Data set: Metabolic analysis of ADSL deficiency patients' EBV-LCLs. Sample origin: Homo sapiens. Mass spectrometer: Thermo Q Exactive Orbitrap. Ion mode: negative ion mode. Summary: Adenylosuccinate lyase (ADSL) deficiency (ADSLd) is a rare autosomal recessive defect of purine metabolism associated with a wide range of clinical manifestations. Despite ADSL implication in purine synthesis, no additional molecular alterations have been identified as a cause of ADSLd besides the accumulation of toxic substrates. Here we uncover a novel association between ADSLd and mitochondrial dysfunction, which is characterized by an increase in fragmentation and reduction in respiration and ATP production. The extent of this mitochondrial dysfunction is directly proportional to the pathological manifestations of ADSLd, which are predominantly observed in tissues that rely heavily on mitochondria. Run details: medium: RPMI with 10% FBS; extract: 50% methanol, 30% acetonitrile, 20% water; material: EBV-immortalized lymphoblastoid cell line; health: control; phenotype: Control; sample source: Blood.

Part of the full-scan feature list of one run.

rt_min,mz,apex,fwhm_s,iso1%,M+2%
3.44,93.019,8.0e4,39,-,-
3.44,315.058,6.8e4,21,-,-
3.44,247.082,6.5e4,11,-,-
3.46,174.955,1.4e5,54,-,-
3.46,156.963,1.1e5,11,-,-
3.50,146.046,8.0e5,19,-,-
3.52,125.900,2.0e5,51,-,-
3.52,225.077,5.4e4,11,-,-
3.54,114.936,1.2e5,10,-,-
3.56,89.033,3.0e5,5,-,-
3.56,444.199,1.2e5,25,-,-
3.56,89.029,9.6e4,19,-,-
3.56,89.018,9.3e4,9,-,-
3.56,101.981,7.9e4,11,-,-
3.56,89.001,6.4e4,16,-,-
3.56,219.209,5.6e4,11,-,-
3.59,129.092,7.0e5,6,-,-
3.59,129.039,4.5e5,18,-,-
3.59,235.954,3.3e5,25,-,-
3.59,150.017,2.0e5,19,-,-
3.61,219.186,1.2e5,14,-,-
3.61,249.049,9.9e4,13,-,-
3.61,313.931,9.3e4,27,-,-
3.61,190.016,7.8e4,37,-,-
3.61,251.148,6.3e4,16,-,-
3.63,89.028,3.3e5,8,-,-
3.63,120.067,1.1e5,18,-,-
3.63,147.045,9.9e4,14,-,-
3.63,283.078,7.9e4,19,-,-
3.65,148.062,3.2e5,13,-,-
3.65,338.037,7.7e4,11,-,-
3.65,211.057,7.5e4,11,-,-
3.67,111.020,5.1e5,8,-,-
3.67,125.900,2.4e5,59,-,-
3.67,204.064,6.6e4,13,-,-
3.67,219.078,5.4e4,10,-,-
3.69,94.993,5.4e4,5,-,-
3.71,243.062,7.6e5,11,13,-
3.71,123.902,7.1e5,42,-,-
3.71,322.989,2.1e5,11,-,-
3.71,365.038,1.5e5,11,-,-
3.71,239.096,6.0e4,6,-,-
3.71,219.143,5.8e4,30,-,-
3.71,405.031,5.8e4,10,-,-
3.73,259.073,5.6e5,30,9,-
3.73,481.161,2.2e5,10,26,-
3.73,324.987,1.6e5,14,-,-
3.73,432.080,6.2e4,15,-,-
3.75,129.092,7.7e5,29,-,-
3.75,126.905,1.9e5,133,-,-
3.75,114.936,1.4e5,25,-,-
3.75,135.066,1.3e5,14,-,-
3.75,128.028,1.2e5,24,-,-
3.75,343.056,7.8e4,18,-,-
3.75,238.090,7.3e4,28,-,-
3.78,215.838,7.9e4,27,-,-
3.78,100.004,6.9e4,32,-,-
3.78,120.046,6.3e4,13,-,-
3.80,372.105,7.5e5,13,14,-
3.80,322.069,2.0e5,18,-,-
3.80,299.066,1.2e5,24,-,-
3.80,497.173,8.2e4,10,-,-
3.82,128.030,4.4e5,9,-,-
3.82,85.030,4.3e5,9,-,-
3.82,128.020,1.8e5,10,-,-
3.82,128.048,1.7e5,16,-,-
3.82,219.164,1.3e5,35,-,-
3.82,79.956,6.4e4,10,-,-
3.82,448.180,5.8e4,11,-,-
3.84,129.041,9.4e4,16,-,-
3.84,303.063,7.7e4,14,-,-
3.84,116.960,6.5e4,84,-,-
3.84,308.074,5.5e4,6,-,-
3.86,130.087,4.7e5,23,-,-
3.86,94.030,1.0e5,111,-,-
3.88,130.095,6.6e4,13,-,-
3.88,170.090,5.9e4,8,-,-
3.88,172.024,5.4e4,10,-,-
3.90,128.046,1.4e5,9,-,-
3.90,239.987,1.0e5,14,-,-
3.90,127.996,9.1e4,14,-,-
3.90,430.085,7.1e4,8,-,-
3.90,191.031,6.8e4,14,-,-
3.90,79.956,6.4e4,10,-,-
3.92,128.030,6.0e5,23,-,-
3.92,128.050,4.1e5,8,-,-
3.92,129.032,3.3e5,13,-,-
3.92,157.014,8.2e4,27,-,-
3.92,125.061,7.3e4,6,-,-
3.92,219.208,6.2e4,6,-,-
3.94,116.935,8.6e4,143,-,-
3.94,166.040,7.0e4,8,-,-
3.94,152.002,5.8e4,18,-,-
3.94,219.088,5.7e4,9,-,-
3.97,123.902,7.4e5,9,-,-
3.97,105.936,5.0e5,137,-,-
3.97,135.031,4.9e5,13,-,-
3.97,257.078,4.0e5,25,-,-
3.97,299.092,1.4e5,29,-,-
3.97,126.056,6.7e4,11,-,-
